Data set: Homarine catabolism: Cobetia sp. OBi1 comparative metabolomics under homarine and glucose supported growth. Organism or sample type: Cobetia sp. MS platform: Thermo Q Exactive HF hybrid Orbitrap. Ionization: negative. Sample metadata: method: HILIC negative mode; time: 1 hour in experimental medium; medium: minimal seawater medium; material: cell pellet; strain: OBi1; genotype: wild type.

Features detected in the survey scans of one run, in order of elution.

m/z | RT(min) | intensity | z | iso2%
187.062 | 4.38 | 1.1e5 | - | -
135.055 | 4.38 | 8.4e4 | - | -
160.051 | 4.38 | 7.7e4 | - | -
185.082 | 4.38 | 7.6e4 | - | -
173.046 | 4.38 | 7.5e4 | - | -
236.953 | 4.38 | 5.9e4 | - | -
61.036 | 4.38 | 5.5e4 | - | -
257.936 | 4.40 | 3.6e4 | - | -
209.948 | 4.40 | 2.8e4 | - | -
261.096 | 4.41 | 1.6e5 | - | -
135.097 | 4.41 | 1.3e5 | - | -
62.984 | 4.41 | 7.8e4 | - | -
124.983 | 4.41 | 4.4e4 | - | -
61.010 | 4.41 | 3.7e4 | - | -
237.950 | 4.41 | 3.4e4 | - | -
351.067 | 4.43 | 3.9e4 | - | -
98.966 | 4.45 | 3.3e4 | - | -
110.035 | 4.46 | 2.9e5 | - | -
136.051 | 4.46 | 2.6e5 | - | -
107.024 | 4.46 | 1.5e5 | - | -
138.066 | 4.46 | 1.4e5 | - | -
108.056 | 4.46 | 1.3e5 | - | -
84.019 | 4.46 | 8.7e4 | - | -
110.043 | 4.46 | 4.6e4 | - | -
94.004 | 4.46 | 3.8e4 | - | -
265.157 | 4.46 | 3.7e4 | - | -
127.050 | 4.46 | 3.2e4 | - | -
159.011 | 4.46 | 2.9e4 | - | -
147.044 | 4.48 | 3.1e4 | - | -
249.970 | 4.50 | 6.6e4 | - | -
135.035 | 4.50 | 3.1e4 | - | -
326.056 | 4.50 | 2.9e4 | - | -
157.051 | 4.51 | 2.6e5 | - | -
186.078 | 4.51 | 1.7e5 | - | -
96.056 | 4.51 | 1.4e5 | - | -
175.062 | 4.51 | 1.1e5 | - | -
173.083 | 4.51 | 9.9e4 | - | -
121.040 | 4.51 | 9.6e4 | - | -
123.019 | 4.51 | 3.4e4 | - | -
131.035 | 4.53 | 2.8e5 | - | -
133.051 | 4.53 | 2.8e5 | - | -
121.051 | 4.53 | 2.6e5 | - | -
118.040 | 4.53 | 2.3e5 | - | -
148.051 | 4.53 | 2.2e5 | - | -
171.067 | 4.53 | 2.0e5 | - | -
147.067 | 4.53 | 2.0e5 | - | -
90.009 | 4.53 | 2.0e5 | - | -
96.984 | 4.53 | 1.8e5 | - | -
159.067 | 4.53 | 1.8e5 | - | -
122.035 | 4.53 | 1.7e5 | - | -
135.097 | 4.53 | 1.6e5 | - | -
93.008 | 4.53 | 1.5e5 | - | -
162.066 | 4.53 | 1.3e5 | - | -
161.045 | 4.53 | 6.9e4 | - | -
477.177 | 4.53 | 5.8e4 | - | -
313.099 | 4.53 | 4.1e4 | - | -
239.105 | 4.53 | 3.8e4 | - | -
178.080 | 4.55 | 2.2e5 | - | -
61.017 | 4.55 | 1.2e5 | - | -
317.080 | 4.55 | 9.8e4 | - | -
129.029 | 4.55 | 3.7e4 | - | -
103.998 | 4.55 | 3.4e4 | - | -
103.014 | 4.55 | 3.2e4 | - | -
446.153 | 4.55 | 3.2e4 | - | -
555.168 | 4.56 | 3.3e4 | - | -
146.096 | 4.56 | 3.2e4 | - | -
214.080 | 4.58 | 1.6e5 | - | -
134.017 | 4.58 | 3.3e4 | - | -
93.033 | 4.59 | 2.8e5 | - | -
138.034 | 4.63 | 2.0e5 | - | -
111.023 | 4.63 | 9.6e4 | - | -
473.282 | 4.63 | 9.3e4 | - | -
355.057 | 4.63 | 4.3e4 | - | -
332.061 | 4.63 | 4.2e4 | - | -
95.015 | 4.63 | 3.1e4 | - | -
538.171 | 4.64 | 1.7e5 | - | -
267.093 | 4.64 | 1.5e5 | - | -
227.088 | 4.64 | 4.7e4 | - | -
136.102 | 4.64 | 2.9e4 | - | -
84.019 | 4.66 | 5.4e4 | - | -
448.040 | 4.66 | 4.8e4 | - | -
107.933 | 4.66 | 2.9e4 | - | -
105.045 | 4.67 | 2.8e5 | - | -
130.040 | 4.67 | 2.7e5 | - | -
312.095 | 4.67 | 2.7e5 | - | -
533.186 | 4.67 | 2.6e5 | 1 | -
121.051 | 4.67 | 2.2e5 | - | -
148.051 | 4.67 | 1.8e5 | - | -
131.035 | 4.67 | 1.8e5 | - | -
157.051 | 4.67 | 1.7e5 | - | -
171.067 | 4.67 | 1.7e5 | - | -
163.062 | 4.67 | 1.7e5 | - | -
147.067 | 4.67 | 1.4e5 | - | -
144.056 | 4.67 | 1.1e5 | - | -
350.072 | 4.67 | 1.0e5 | - | -
116.024 | 4.67 | 9.8e4 | - | -
161.082 | 4.67 | 7.6e4 | - | -
119.060 | 4.67 | 6.5e4 | - | -
198.078 | 4.67 | 6.2e4 | - | -
202.073 | 4.67 | 5.8e4 | - | -
148.070 | 4.67 | 5.0e4 | - | -
216.089 | 4.67 | 4.7e4 | - | -
107.037 | 4.67 | 4.7e4 | - | -
119.024 | 4.67 | 4.1e4 | - | -
122.071 | 4.67 | 3.5e4 | - | -
304.063 | 4.67 | 3.0e4 | - | -
61.027 | 4.69 | 7.3e4 | - | -
293.057 | 4.69 | 5.0e4 | - | -
69.008 | 4.69 | 5.0e4 | - | -
575.793 | 4.69 | 3.1e4 | - | -
575.815 | 4.71 | 3.3e4 | - | -
135.067 | 4.72 | 6.2e4 | - | -
187.062 | 4.72 | 5.4e4 | - | -
200.093 | 4.72 | 3.9e4 | - | -
401.144 | 4.74 | 3.3e4 | - | -
302.066 | 4.75 | 9.3e4 | - | -
328.064 | 4.77 | 3.2e4 | - | -
93.017 | 4.77 | 2.9e4 | - | -
288.071 | 4.79 | 1.7e5 | - | -
326.056 | 4.79 | 3.1e4 | - | -
218.103 | 4.80 | 2.4e5 | 1 | -
197.042 | 4.80 | 2.4e5 | - | -
404.034 | 4.80 | 1.1e5 | - | -
212.016 | 4.80 | 4.5e4 | - | -
164.034 | 4.80 | 4.3e4 | - | -
539.175 | 4.80 | 4.2e4 | - | -
215.068 | 4.80 | 3.4e4 | - | -
139.974 | 4.80 | 3.2e4 | - | -
202.028 | 4.80 | 3.1e4 | - | -
143.070 | 4.82 | 3.7e4 | - | -
76.987 | 4.83 | 2.6e5 | - | -
110.035 | 4.83 | 1.6e5 | - | -
163.062 | 4.83 | 1.2e5 | - | -
121.051 | 4.83 | 1.2e5 | - | -
220.998 | 4.83 | 6.3e4 | - | -
98.035 | 4.83 | 3.8e4 | - | -
409.019 | 4.83 | 3.8e4 | - | -
307.051 | 4.83 | 3.3e4 | - | -
156.996 | 4.83 | 2.9e4 | - | -
165.074 | 4.85 | 2.0e5 | - | -
149.076 | 4.85 | 9.5e4 | - | -
125.899 | 4.85 | 4.7e4 | - | -
93.000 | 4.87 | 2.4e5 | - | -
431.168 | 4.87 | 4.2e4 | - | -
61.027 | 4.87 | 4.0e4 | - | -
74.990 | 4.87 | 3.8e4 | - | -
88.039 | 4.92 | 9.4e4 | - | -
272.883 | 4.92 | 4.3e4 | - | -
99.044 | 4.92 | 3.9e4 | - | -
94.963 | 4.92 | 3.2e4 | - | -
338.037 | 4.93 | 3.6e4 | - | -
474.286 | 4.93 | 3.0e4 | - | -
255.099 | 4.95 | 1.2e5 | 1 | -
147.044 | 4.95 | 8.4e4 | - | -
174.961 | 4.95 | 2.9e4 | - | -
103.039 | 4.97 | 2.9e5 | - | -
318.095 | 4.98 | 3.1e4 | - | -
172.121 | 5.00 | 7.1e4 | - | -
161.064 | 5.01 | 8.6e4 | - | -
61.009 | 5.01 | 3.1e4 | - | -
135.944 | 5.03 | 1.5e5 | - | -
88.987 | 5.03 | 3.5e4 | - | -
108.038 | 5.03 | 3.4e4 | - | -
145.051 | 5.08 | 2.9e5 | - | -
120.056 | 5.08 | 2.7e5 | - | -
130.040 | 5.08 | 2.2e5 | - | -
133.051 | 5.08 | 1.9e5 | - | -
163.062 | 5.08 | 1.7e5 | - | -
148.051 | 5.08 | 1.7e5 | - | -
121.051 | 5.08 | 1.7e5 | - | -
147.067 | 5.08 | 1.4e5 | - | -
171.067 | 5.08 | 1.4e5 | - | -
134.035 | 5.08 | 1.3e5 | - | -
159.067 | 5.08 | 1.2e5 | - | -
175.062 | 5.08 | 9.2e4 | - | -
172.062 | 5.08 | 7.5e4 | - | -
121.040 | 5.08 | 7.5e4 | - | -
116.024 | 5.08 | 6.7e4 | - | -
144.056 | 5.08 | 6.5e4 | - | -
89.013 | 5.08 | 6.3e4 | - | -
187.062 | 5.08 | 5.4e4 | - | -
161.082 | 5.08 | 5.4e4 | - | -
119.060 | 5.08 | 5.3e4 | - | -
139.050 | 5.08 | 3.3e4 | - | -
135.030 | 5.08 | 3.2e4 | - | -
162.078 | 5.08 | 2.9e4 | - | -
95.983 | 5.10 | 1.0e5 | - | -
93.018 | 5.13 | 8.4e4 | - | -
157.011 | 5.13 | 8.1e4 | - | -
128.009 | 5.13 | 7.3e4 | - | -
179.055 | 5.13 | 4.4e4 | - | -
170.027 | 5.13 | 3.5e4 | - | -
79.956 | 5.13 | 3.0e4 | - | -
210.059 | 5.15 | 2.8e5 | - | -
61.001 | 5.15 | 2.1e5 | - | -
212.017 | 5.15 | 6.4e4 | - | -
146.024 | 5.15 | 5.5e4 | - | -
257.239 | 5.15 | 4.2e4 | - | -
61.004 | 5.15 | 3.9e4 | - | -
101.034 | 5.15 | 3.6e4 | - | -
